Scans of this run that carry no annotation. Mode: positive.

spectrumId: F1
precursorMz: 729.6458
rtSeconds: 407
peak_mz: [252.2686, 264.2691, 265.2723, 282.2797, 340.2913, 341.2934, 519.5340, 530.5316, 531.5342, 533.5504, 548.5414, 549.5457, 567.5559, 588.5364, 711.5986]
I: [2, 22, 17, 3, 3, 2, 2, 2, 14, 2, 9, 48, 7, 2, 100]

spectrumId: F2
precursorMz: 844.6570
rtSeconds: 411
peak_mz: [184.0730, 703.5687, 786.6043, 844.6448]
I: [12, 17, 100, 29]

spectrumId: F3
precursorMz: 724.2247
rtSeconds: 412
peak_mz: [95.0825, 97.0720, 203.1734, 203.1888, 227.1742, 266.2850, 269.2306, 279.2734, 360.1465, 361.2750, 364.2651, 438.2938, 484.2816, 583.4897, 583.5099, 583.5389, 681.4982]
I: [2, 3, 7, 2, 2, 10, 7, 6, 3, 100, 52, 2, 5, 4, 23, 3, 3]

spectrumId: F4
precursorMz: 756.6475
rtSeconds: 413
peak_mz: [184.0735, 262.2554, 263.2583, 264.2625, 557.5502, 558.5578, 574.5687, 575.5593, 576.5682, 594.5866, 615.5400, 736.6185, 738.6205]
I: [11, 15, 12, 5, 4, 7, 3, 9, 30, 6, 29, 2, 100]

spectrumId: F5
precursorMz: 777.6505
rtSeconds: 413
peak_mz: [184.0739, 185.0760, 361.2751, 362.2782, 387.2913, 388.2933, 389.3063, 390.2817, 391.2818, 416.2950, 417.2986, 592.5753, 636.5455, 719.5842, 759.5531]
I: [100, 7, 34, 32, 65, 80, 11, 44, 26, 27, 24, 27, 92, 9, 9]

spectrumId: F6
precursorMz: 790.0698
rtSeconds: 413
peak_mz: [184.0733, 185.0757, 186.0768, 352.2871, 604.5418, 605.5534]
I: [30, 11, 8, 2, 4, 100]

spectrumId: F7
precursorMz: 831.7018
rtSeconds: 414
peak_mz: [184.0734, 467.3676, 603.5355, 646.5833, 648.5728, 651.6479, 669.6594, 744.5568, 786.6119, 813.6859, 831.6976]
I: [17, 4, 19, 4, 1, 1, 1, 15, 1, 2, 100]

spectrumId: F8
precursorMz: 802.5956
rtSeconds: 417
peak_mz: [184.0730, 219.1724, 220.1775, 339.2919, 387.2938, 388.2606, 389.3054, 390.2775, 413.3040, 414.2798, 415.3183, 416.2979, 522.3519, 589.5531, 603.5373, 617.5439, 661.5576, 687.6021, 744.5719, 784.5711, 784.6498, 785.5345, 802.5974]
I: [5, 2, 1, 1, 3, 2, 5, 1, 1, 2, 3, 1, 1, 1, 14, 1, 5, 1, 15, 1, 1, 1, 100]

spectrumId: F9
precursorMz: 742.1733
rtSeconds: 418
peak_mz: [155.0058, 184.0746, 264.2603, 264.2718, 278.2835, 282.2865, 284.2892, 287.2462, 341.3033, 361.2849, 363.2851, 381.2838, 532.5391, 537.5237, 544.5468, 550.5593, 562.5561, 568.5637, 601.4985, 601.5291, 603.5199, 627.5266, 627.5695, 683.4980, 724.5856, 724.6110, 724.6335, 725.5137]
I: [4, 7, 3, 14, 6, 3, 3, 7, 17, 7, 5, 7, 16, 11, 43, 64, 48, 4, 4, 87, 6, 50, 2, 100, 2, 47, 6, 22]

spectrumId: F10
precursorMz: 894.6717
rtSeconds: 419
peak_mz: [184.0717, 652.6539, 709.6108, 720.5951, 814.6992, 836.6165]
I: [10, 4, 45, 3, 3, 100]

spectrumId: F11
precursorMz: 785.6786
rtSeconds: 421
peak_mz: [184.0732, 185.0751, 262.2513, 263.2573, 575.5640, 587.5573, 589.5748, 604.5662, 605.5734, 726.5005, 767.6242, 774.6162]
I: [100, 2, 5, 3, 3, 15, 2, 3, 17, 3, 65, 3]

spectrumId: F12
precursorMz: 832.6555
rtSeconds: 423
peak_mz: [184.0731, 773.5115, 774.6056, 832.6454]
I: [14, 2, 100, 42]

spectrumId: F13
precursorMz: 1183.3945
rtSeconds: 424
peak_mz: [289.1521, 588.3210, 614.3258, 713.4016, 716.3738, 803.4089, 828.4686, 831.0455, 887.5810, 902.4819, 937.1127, 937.6411, 993.6633, 1050.1980, 1050.7023, 1087.3436, 1087.6835, 1120.3650, 1120.7020, 1123.7345, 1124.2427, 1139.3877, 1139.7072, 1173.2753, 1173.7787, 1177.7241, 1178.0514, 1183.3951]
I: [10, 4, 5, 7, 4, 4, 4, 6, 6, 4, 14, 4, 10, 13, 7, 11, 11, 39, 48, 8, 6, 7, 7, 16, 6, 11, 14, 100]

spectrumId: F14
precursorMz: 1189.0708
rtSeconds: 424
peak_mz: [289.1516, 402.2325, 588.3086, 614.3246, 831.0305, 887.5795, 937.1032, 937.6292, 993.6580, 994.1805, 1050.1948, 1050.6947, 1087.3384, 1087.6798, 1120.3665, 1120.7042, 1123.7296, 1124.2200, 1139.3773, 1139.7017, 1173.2648, 1173.7938, 1177.7090, 1178.0521, 1183.3950, 1183.7296, 1184.0636, 1189.0619]
I: [8, 3, 2, 3, 4, 4, 7, 3, 5, 3, 7, 5, 4, 8, 26, 34, 5, 3, 3, 6, 9, 3, 8, 8, 63, 100, 9, 7]

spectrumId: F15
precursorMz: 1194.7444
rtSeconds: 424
peak_mz: [259.1721, 289.1509, 588.3160, 831.0290, 887.5732, 937.1193, 993.6379, 993.6633, 994.1523, 1050.2030, 1065.6720, 1087.6873, 1120.3735, 1120.7034, 1123.7302, 1124.2074, 1139.7213, 1173.2782, 1173.7584, 1173.7915, 1177.7289, 1178.0532, 1183.3950, 1183.7288, 1184.0734, 1189.0487, 1189.4115, 1194.7438]
I: [3, 5, 4, 4, 4, 7, 3, 3, 4, 5, 5, 6, 17, 27, 8, 4, 6, 4, 3, 4, 7, 4, 58, 100, 7, 5, 11, 5]

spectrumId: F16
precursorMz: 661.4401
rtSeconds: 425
peak_mz: [264.2677, 325.0583, 381.1230, 437.1832, 493.2367, 493.2605, 549.3134, 605.3745, 661.4368]
I: [2, 1, 1, 4, 3, 3, 14, 21, 100]

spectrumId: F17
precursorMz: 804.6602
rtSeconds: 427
peak_mz: [184.0733, 703.5502, 746.6098, 804.6564]
I: [13, 2, 100, 22]

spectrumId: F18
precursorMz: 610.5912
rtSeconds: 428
peak_mz: [59.0623, 252.2683, 264.2682, 282.2789, 312.2594, 313.2686, 337.2717, 338.2777, 339.2798, 534.5267, 552.5364, 562.5614, 574.5563, 575.4980, 592.5680, 593.5094, 610.5897]
I: [16, 3, 17, 2, 1, 1, 1, 2, 1, 3, 1, 4, 10, 4, 39, 1, 100]

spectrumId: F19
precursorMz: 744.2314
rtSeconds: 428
peak_mz: [184.0723, 603.5369]
I: [20, 100]

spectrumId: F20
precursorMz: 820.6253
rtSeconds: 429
peak_mz: [184.0728, 635.5891, 679.5652, 762.6041, 820.6318]
I: [19, 2, 9, 100, 75]

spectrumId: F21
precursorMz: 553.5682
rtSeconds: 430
peak_mz: [252.2675, 253.2713, 264.2693, 265.2729, 282.2796, 283.2835, 505.5203, 517.5188, 535.5305]
I: [4, 4, 43, 47, 6, 7, 4, 13, 100]

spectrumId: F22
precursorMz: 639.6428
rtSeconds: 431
peak_mz: [88.1125, 224.0511, 264.2763, 272.2005, 280.1154, 282.2811, 283.2636, 284.2666, 311.2954, 312.3056, 312.3191, 509.1947, 510.1857, 534.5219, 566.2480, 566.3434, 622.3209, 622.3549]
I: [49, 8, 4, 4, 2, 2, 24, 29, 50, 28, 5, 9, 15, 6, 29, 10, 100, 13]

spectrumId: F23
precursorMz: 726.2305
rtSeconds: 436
peak_mz: [95.0852, 133.1035, 149.1280, 303.2639, 335.2565, 337.2701, 339.2873, 339.3106, 363.2792, 363.3209, 388.2632, 390.2747, 392.2867, 462.2900, 585.5213, 585.5499, 683.5070]
I: [3, 2, 2, 5, 3, 23, 100, 19, 18, 4, 56, 26, 4, 13, 38, 9, 5]

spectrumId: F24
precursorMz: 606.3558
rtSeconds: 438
peak_mz: [159.0797, 193.0403, 213.1628, 214.1668, 215.1425, 216.1465, 223.0514, 224.0550, 241.0626, 243.1735, 244.1775, 271.2059, 272.2088, 279.1151, 280.1183, 297.1252, 298.1288, 335.1779, 336.1818, 343.0863, 344.0889, 361.0971, 362.1013, 438.1308, 493.1916, 494.1957, 550.2584, 604.3862]
I: [7, 6, 7, 6, 17, 15, 41, 21, 12, 8, 8, 33, 43, 100, 87, 18, 15, 70, 88, 14, 12, 7, 7, 8, 8, 22, 35, 10]

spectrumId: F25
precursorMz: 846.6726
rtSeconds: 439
peak_mz: [184.0725, 661.6023, 788.6194]
I: [11, 4, 100]

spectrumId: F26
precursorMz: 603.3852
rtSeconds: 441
peak_mz: [112.1184, 252.2711, 253.2730, 264.2680, 265.2726, 265.2993, 282.2815, 283.2845, 573.5774, 585.5713, 585.5969]
I: [4, 11, 3, 100, 99, 6, 25, 18, 5, 24, 9]

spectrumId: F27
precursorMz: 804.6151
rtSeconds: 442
peak_mz: [184.0732, 292.2993, 387.2916, 389.3083, 390.2792, 415.3212, 416.2924, 418.3106, 538.3311, 605.5537, 619.5685, 663.5718, 746.5945, 786.5839, 804.6067]
I: [1, 1, 1, 1, 10, 20, 1, 1, 1, 4, 1, 8, 4, 1, 100]

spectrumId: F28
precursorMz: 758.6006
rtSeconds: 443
peak_mz: [184.0731, 264.2676, 265.2727, 266.2758, 558.5640, 559.5673, 560.5697, 576.5753, 577.5782, 578.5798, 596.5941, 617.5604, 739.6293, 740.6339]
I: [10, 13, 13, 4, 2, 3, 9, 5, 10, 31, 5, 3, 3, 100]

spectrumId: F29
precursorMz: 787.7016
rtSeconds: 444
peak_mz: [124.9987, 184.0732, 185.0755, 264.2685, 265.2726, 577.5808, 588.5710, 589.5754, 606.5820, 607.5859, 769.6414, 785.1567]
I: [3, 100, 2, 4, 3, 2, 2, 12, 2, 14, 42, 3]

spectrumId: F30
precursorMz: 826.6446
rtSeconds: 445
peak_mz: [184.0732, 262.2509, 264.2671, 265.2713, 309.2813, 616.5969, 626.5815, 627.5866, 628.5998, 629.6027, 641.6028, 644.5991, 645.6052, 646.6087, 647.5607, 664.6271, 685.6057, 766.5084, 767.5027, 791.6581, 808.6609, 809.6756, 826.6517]
I: [8, 1, 3, 1, 2, 2, 1, 3, 11, 3, 1, 2, 3, 14, 1, 3, 2, 8, 7, 9, 47, 6, 100]

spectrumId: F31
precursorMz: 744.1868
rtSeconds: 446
peak_mz: [184.0726, 339.2901, 340.2860, 340.3021, 353.3142, 354.3037, 355.3114, 405.2867, 405.3066, 406.2932, 480.3124, 564.5240, 575.5300, 603.5404, 603.5846, 629.5422]
I: [13, 14, 7, 9, 3, 3, 6, 5, 7, 3, 3, 3, 3, 100, 5, 23]

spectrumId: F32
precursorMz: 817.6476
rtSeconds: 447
peak_mz: [184.0725, 185.0765, 186.0769, 187.0772, 602.5933, 620.5992, 632.5776, 638.6099, 676.5765, 676.6251, 716.5646, 759.6553, 761.5817, 782.6517, 800.6636, 815.0406, 817.6515]
I: [9, 3, 3, 1, 1, 10, 2, 15, 1, 1, 1, 1, 1, 2, 13, 1, 100]

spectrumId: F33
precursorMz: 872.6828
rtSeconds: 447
peak_mz: [687.6299, 814.6354]
I: [100, 13]

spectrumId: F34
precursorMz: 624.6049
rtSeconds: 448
peak_mz: [59.0629, 236.2261, 238.2543, 250.2522, 252.2674, 264.2666, 327.2555, 342.3476, 353.2692, 379.2683, 381.2980, 382.3466, 519.4329, 548.5394, 568.2564, 576.5778, 576.5999, 588.5666, 588.5924, 589.5416, 606.5856, 624.6129]
I: [8, 1, 2, 3, 3, 15, 2, 2, 2, 3, 2, 1, 2, 6, 1, 2, 2, 11, 4, 1, 53, 100]

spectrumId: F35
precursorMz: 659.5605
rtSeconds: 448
peak_mz: [109.1110, 129.0598, 145.0965, 158.1011, 163.1500, 169.0960, 171.1217, 183.1178, 186.1369, 202.1335, 203.1522, 211.1498, 240.2368, 257.2485, 293.2268, 294.2316, 311.2403, 312.2333, 313.2758, 314.2792, 385.2764, 386.2833, 560.4294, 624.4888, 624.5164, 624.5457, 642.5049, 642.5322]
I: [3, 3, 3, 4, 3, 3, 3, 4, 5, 3, 6, 2, 5, 2, 10, 7, 18, 7, 100, 93, 24, 26, 2, 11, 39, 20, 14, 19]

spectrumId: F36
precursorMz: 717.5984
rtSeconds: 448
peak_mz: [184.0731, 280.2988, 281.3045, 293.2810, 294.2883, 308.3029, 309.3009, 325.2761, 326.2766, 339.2900, 340.2935, 378.2762, 379.2806, 392.2982, 393.2948, 462.2930, 463.2993, 575.5362, 576.5439, 699.5467, 699.5790, 715.2572]
I: [5, 4, 3, 3, 4, 2, 2, 13, 14, 94, 100, 51, 57, 7, 8, 4, 9, 3, 60, 4, 2, 2]

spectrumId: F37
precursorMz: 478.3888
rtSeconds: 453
peak_mz: [88.0800, 88.1136, 167.9966, 396.4207, 443.2547, 478.3835]
I: [6, 100, 17, 14, 11, 87]

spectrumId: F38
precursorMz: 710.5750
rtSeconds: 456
peak_mz: [211.1463, 287.2362, 293.2255, 311.2399, 363.2858, 365.3021, 384.1559, 389.3105, 411.3131, 440.2339, 496.2693, 497.2746, 497.2891, 552.3302, 553.3375, 608.4055, 609.3932, 609.4248, 664.4595, 665.4584, 669.2321, 669.2603, 669.4587, 669.4855, 675.5430, 675.5786, 693.5565, 710.5760]
I: [3, 5, 6, 6, 5, 42, 3, 4, 4, 11, 15, 7, 10, 11, 20, 16, 21, 9, 8, 65, 8, 3, 6, 6, 13, 3, 38, 100]

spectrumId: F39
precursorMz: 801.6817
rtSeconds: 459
peak_mz: [184.0731, 264.2693, 265.2722, 591.5923, 602.5905, 603.5945, 605.6065, 620.6005, 621.6044, 639.6154, 783.6587, 801.6743]
I: [5, 11, 7, 6, 6, 33, 4, 7, 39, 6, 100, 56]

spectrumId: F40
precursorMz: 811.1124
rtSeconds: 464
peak_mz: [184.0728, 252.2635, 253.2691, 264.2685, 265.2715, 266.2756, 282.2809, 283.2757, 612.6014, 617.6381, 618.6020, 618.6234, 627.5934, 628.6017, 629.6099, 630.6153, 631.6207, 632.6201, 646.6071, 647.6137, 648.6304, 649.6373, 750.5863, 751.5554, 751.5820, 752.5943, 792.6591, 811.1207]
I: [11, 3, 4, 23, 24, 8, 5, 2, 4, 3, 5, 3, 15, 8, 17, 100, 10, 9, 2, 4, 77, 15, 4, 3, 16, 3, 3, 2]

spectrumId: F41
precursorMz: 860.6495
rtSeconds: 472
peak_mz: [59.0621, 184.0723, 622.6080, 640.6367, 675.6318, 802.6597, 816.6658]
I: [3, 10, 2, 4, 100, 9, 4]

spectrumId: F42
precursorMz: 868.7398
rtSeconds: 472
peak_mz: [59.0627, 264.2683, 612.6094, 630.6215, 648.6346, 792.6755, 810.6849, 865.9587, 868.7393]
I: [3, 4, 4, 15, 2, 35, 10, 1, 100]

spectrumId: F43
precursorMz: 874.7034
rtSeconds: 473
peak_mz: [184.0725, 689.6467, 816.6544]
I: [10, 48, 100]

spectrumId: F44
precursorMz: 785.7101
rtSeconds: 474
peak_mz: [264.2692, 265.2725, 282.2791, 575.5987, 586.5917, 587.5986, 589.6147, 604.6035, 605.6084, 623.6163, 767.6612]
I: [17, 12, 2, 2, 3, 14, 2, 8, 46, 6, 100]

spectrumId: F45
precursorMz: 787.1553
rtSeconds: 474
peak_mz: [184.0729, 264.2696, 265.2715, 266.2758, 283.2838, 587.5751, 587.6014, 588.5785, 588.6034, 590.6135, 604.5850, 604.6072, 605.5875, 605.6129, 606.6114, 607.6129, 624.6231, 767.6734, 768.6647, 769.6656]
I: [85, 16, 16, 5, 2, 2, 3, 2, 8, 5, 2, 5, 2, 11, 31, 4, 7, 2, 100, 29]

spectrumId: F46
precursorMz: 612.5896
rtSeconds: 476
peak_mz: [313.2749, 339.2907, 577.5215, 595.5329]
I: [64, 68, 100, 11]

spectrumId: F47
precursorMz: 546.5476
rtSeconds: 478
peak_mz: [89.0609, 133.0845, 151.0969, 165.0910, 291.2378, 333.3033, 347.3239, 403.2181, 403.2379, 511.3805, 529.3600, 529.3834, 529.5279, 544.8408, 546.5493]
I: [7, 6, 39, 2, 3, 8, 8, 2, 2, 4, 5, 4, 8, 2, 100]

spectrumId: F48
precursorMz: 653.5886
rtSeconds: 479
peak_mz: [59.0621, 252.2720, 264.2675, 265.2719, 311.2373, 354.2767, 355.2869, 356.2939, 380.2920, 381.2992, 382.3041, 548.4611, 548.4837, 576.5096, 577.5826, 605.6137, 617.6122, 634.6216, 635.5424, 635.6215]
I: [12, 3, 11, 11, 5, 3, 4, 2, 3, 5, 8, 3, 2, 3, 2, 9, 23, 2, 2, 100]

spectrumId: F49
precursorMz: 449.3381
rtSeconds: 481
peak_mz: [59.0625, 449.3383]
I: [91, 100]

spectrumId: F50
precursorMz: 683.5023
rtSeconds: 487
peak_mz: [429.2841, 497.2697, 498.2756, 498.2902, 553.3333, 554.3417, 573.5081, 595.4795, 609.4026, 610.3829, 610.4147, 666.4638, 683.5073]
I: [1, 2, 1, 1, 1, 2, 1, 1, 1, 1, 3, 22, 100]

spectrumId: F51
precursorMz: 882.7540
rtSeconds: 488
peak_mz: [59.0629, 184.0717, 264.2656, 626.6289, 644.6362, 662.6578, 806.6879, 822.5825, 824.6527, 824.7067, 879.9414, 882.7521]
I: [1, 1, 2, 2, 9, 1, 19, 1, 1, 5, 1, 100]

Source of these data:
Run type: pooled QC
Dataset: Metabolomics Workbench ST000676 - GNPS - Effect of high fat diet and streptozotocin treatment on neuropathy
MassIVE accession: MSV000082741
